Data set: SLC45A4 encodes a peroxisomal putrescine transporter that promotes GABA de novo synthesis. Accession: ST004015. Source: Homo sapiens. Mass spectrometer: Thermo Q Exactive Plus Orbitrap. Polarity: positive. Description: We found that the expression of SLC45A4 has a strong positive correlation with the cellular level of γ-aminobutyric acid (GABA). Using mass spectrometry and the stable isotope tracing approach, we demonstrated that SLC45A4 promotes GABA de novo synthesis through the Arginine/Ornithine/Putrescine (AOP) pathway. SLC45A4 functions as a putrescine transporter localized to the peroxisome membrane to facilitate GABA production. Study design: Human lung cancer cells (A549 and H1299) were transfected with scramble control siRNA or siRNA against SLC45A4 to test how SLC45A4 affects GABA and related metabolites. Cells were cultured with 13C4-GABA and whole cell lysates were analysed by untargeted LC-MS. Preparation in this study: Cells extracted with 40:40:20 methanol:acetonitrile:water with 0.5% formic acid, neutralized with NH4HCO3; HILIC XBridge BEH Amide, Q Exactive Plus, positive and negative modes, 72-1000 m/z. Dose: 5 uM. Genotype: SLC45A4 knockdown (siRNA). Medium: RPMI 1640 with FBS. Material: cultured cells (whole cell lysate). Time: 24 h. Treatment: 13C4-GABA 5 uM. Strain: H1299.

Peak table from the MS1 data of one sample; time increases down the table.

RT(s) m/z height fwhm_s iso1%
406 288.944 5.1e4 4 -
406 165.001 1.7e5 17 -
406 281.951 1.3e5 13 -
406 631.058 1.1e5 3 -
406 338.107 6.8e4 8 -
406 408.937 5.6e4 4 -
406 370.947 4.7e4 3 -
406 737.020 4.3e4 2 -
406 549.055 1.7e5 4 -
406 282.949 1.6e5 7 -
406 551.035 1.1e5 4 -
406 212.935 9.7e4 7 -
406 469.032 9.4e4 5 -
406 420.970 8.0e4 6 -
406 218.108 6.8e4 10 -
406 658.977 6.2e4 2 -
406 264.985 6.1e4 6 -
406 434.970 6.0e4 4 -
406 346.988 5.6e4 3 -
406 213.109 5.4e4 8 -
406 572.942 5.3e4 2 -
406 315.177 5.3e4 12 -
406 272.200 4.6e4 3 -
406 229.962 4.4e4 3 -
407 129.052 1.0e5 9 -
407 348.977 7.9e4 4 -
407 240.975 6.0e4 20 -
407 656.997 4.8e4 3 -
407 239.977 1.4e5 16 -
407 491.014 1.4e5 3 -
407 399.177 1.1e5 6 -
407 554.993 1.0e5 4 -
407 240.999 9.6e4 24 -
407 494.972 8.7e4 5 -
407 266.974 8.6e4 9 -
407 655.019 8.1e4 3 -
407 210.170 5.7e4 2 -
407 514.975 5.7e4 3 -
407 384.043 5.4e4 2 -
407 573.017 1.5e5 4 -
407 298.024 1.3e5 5 -
407 289.031 1.2e5 5 -
407 553.014 1.1e5 4 -
407 250.177 1.1e5 11 -
407 258.032 9.9e4 7 -
407 425.041 7.3e4 4 -
408 207.028 1.4e5 10 -
408 140.068 1.3e5 7 -
408 274.936 1.2e5 8 -
408 225.109 7.7e4 6 -
408 492.993 7.2e4 5 -
408 576.975 6.4e4 3 -
408 142.051 2.7e5 4 -
408 412.970 1.5e5 6 -
408 176.040 1.5e5 5 -
408 239.088 1.1e5 16 -
408 471.011 8.8e4 5 -
408 326.001 8.1e4 5 -
408 558.951 7.8e4 5 -
408 218.025 6.6e4 6 -
408 225.997 6.5e4 23 -
408 286.942 5.9e4 27 -
408 434.951 5.0e4 4 -
408 266.173 4.9e4 20 -
408 176.029 2.6e5 8 -
408 216.116 2.6e5 6 -
408 410.990 2.3e5 5 -
408 170.032 2.2e5 4 -
408 367.000 2.1e5 6 -
408 543.039 8.5e4 4 -
408 145.097 8.2e4 45 -
408 235.994 6.7e4 6 -
408 343.039 6.1e4 5 -
408 256.014 5.1e4 4 -
408 135.101 3.9e4 3 -
409 350.969 2.1e5 5 -
409 302.040 1.7e5 5 -
409 183.691 1.5e5 3 -
409 180.067 1.1e5 6 -
409 219.031 1.1e5 5 -
409 445.058 1.1e5 6 -
409 501.101 8.4e4 4 -
409 464.307 1.3e5 9 -
409 556.972 9.7e4 6 -
409 205.068 6.6e4 11 -
409 301.034 5.6e4 4 -
409 484.997 4.2e4 2 -
409 566.999 4.1e4 3 -
409 158.096 3.8e4 3 -
409 328.987 2.6e5 7 -
409 461.035 2.6e5 8 20
409 216.022 1.9e5 6 -
409 377.088 1.3e5 6 -
409 231.254 1.2e5 21 -
409 260.030 8.8e4 4 -
409 250.070 5.9e4 5 -
409 453.147 5.1e4 5 -
409 178.027 4.0e4 4 -
410 363.055 2.3e5 10 18
410 138.044 2.3e5 7 -
410 419.098 2.1e5 5 -
410 159.185 1.9e5 19 -
410 220.046 7.3e4 5 -
410 589.041 6.9e4 6 -
410 339.074 5.8e4 5 -
410 296.023 5.6e4 12 -
410 450.291 5.2e4 8 -
410 467.020 4.3e4 4 -
410 587.062 4.2e4 4 -
410 107.120 1.6e5 15 -
410 153.991 1.4e5 8 -
410 495.084 1.3e5 12 -
410 115.619 1.1e5 16 -
410 134.117 1.0e5 33 -
410 445.039 8.6e4 6 -
410 591.021 7.7e4 5 -
410 189.073 6.6e4 14 -
410 237.018 5.7e4 8 -
410 505.059 5.7e4 6 -
410 210.164 4.8e4 4 -
410 360.323 3.9e4 3 -
410 338.098 3.5e4 4 -
410 361.056 2.7e5 6 -
410 443.059 1.9e5 5 -
410 307.005 1.1e5 7 -
410 401.049 5.5e4 6 -
410 96.772 4.9e4 4 -
410 322.197 4.6e4 11 -
410 503.080 4.1e4 4 -
410 202.180 3.9e4 2 -
411 154.047 2.8e5 8 -
411 247.140 1.8e5 9 -
411 135.016 1.3e5 8 -
411 254.086 1.1e5 6 -
411 282.053 7.2e4 10 -
411 315.002 6.3e4 8 -
411 223.048 5.9e4 5 -
411 117.066 4.3e4 58 -
411 231.083 3.3e4 4 -
411 133.074 2.0e5 7 -
411 155.015 1.6e5 10 -
411 413.081 1.5e5 10 -
411 232.999 1.3e5 10 -
411 91.775 5.2e4 6 -
411 577.086 4.7e4 5 -
411 215.223 3.9e4 1 -
411 295.085 1.6e5 7 -
411 232.657 9.0e4 13 -
411 165.138 9.0e4 14 -
411 130.123 8.7e4 19 -
411 298.033 8.4e4 16 -
411 421.077 6.7e4 6 -
411 327.851 4.8e4 5 -
411 167.657 4.5e4 6 -
411 253.080 4.4e4 3 -
411 224.018 4.3e4 12 -
411 365.053 4.1e4 2 -
411 128.107 3.3e4 8 -
412 101.116 5.7e4 20 -
412 136.104 2.1e5 13 -
412 126.022 9.1e4 21 -
412 283.050 6.1e4 15 -
412 380.036 5.1e4 10 -
412 513.155 4.9e4 4 -
412 390.987 4.5e4 4 -
412 330.072 4.1e4 2 -
412 264.253 3.8e4 2 -
412 357.050 3.5e4 4 -
412 204.226 1.5e5 20 -
412 241.077 3.9e4 4 -
413 116.071 1.9e5 44 -
413 211.018 1.3e5 8 -
413 419.274 1.2e5 8 -
413 529.132 3.7e4 6 -
413 290.102 1.1e5 9 -
413 479.107 6.5e4 12 -
413 265.177 5.9e4 21 -
413 455.291 2.1e5 12 -
413 275.048 1.8e5 11 -
413 234.071 1.8e5 15 -
413 193.045 1.2e5 14 -
413 397.104 1.0e5 11 -
413 437.223 7.2e4 11 -
413 213.013 5.8e4 10 -
413 253.066 4.3e4 10 -
413 268.120 4.1e4 4 -
413 255.047 4.0e4 11 -
413 233.997 3.1e4 6 -
413 86.061 2.6e5 19 -
413 315.101 2.1e5 11 -
413 259.070 7.4e4 13 -
413 309.096 5.6e4 10 -
413 166.107 3.3e4 2 -
414 240.167 1.4e5 12 -
414 175.180 8.6e4 19 -
414 124.112 7.7e4 24 -
414 409.192 4.8e4 11 -
414 245.166 3.4e4 5 -
414 129.139 2.8e5 20 -
414 158.165 1.7e5 30 -
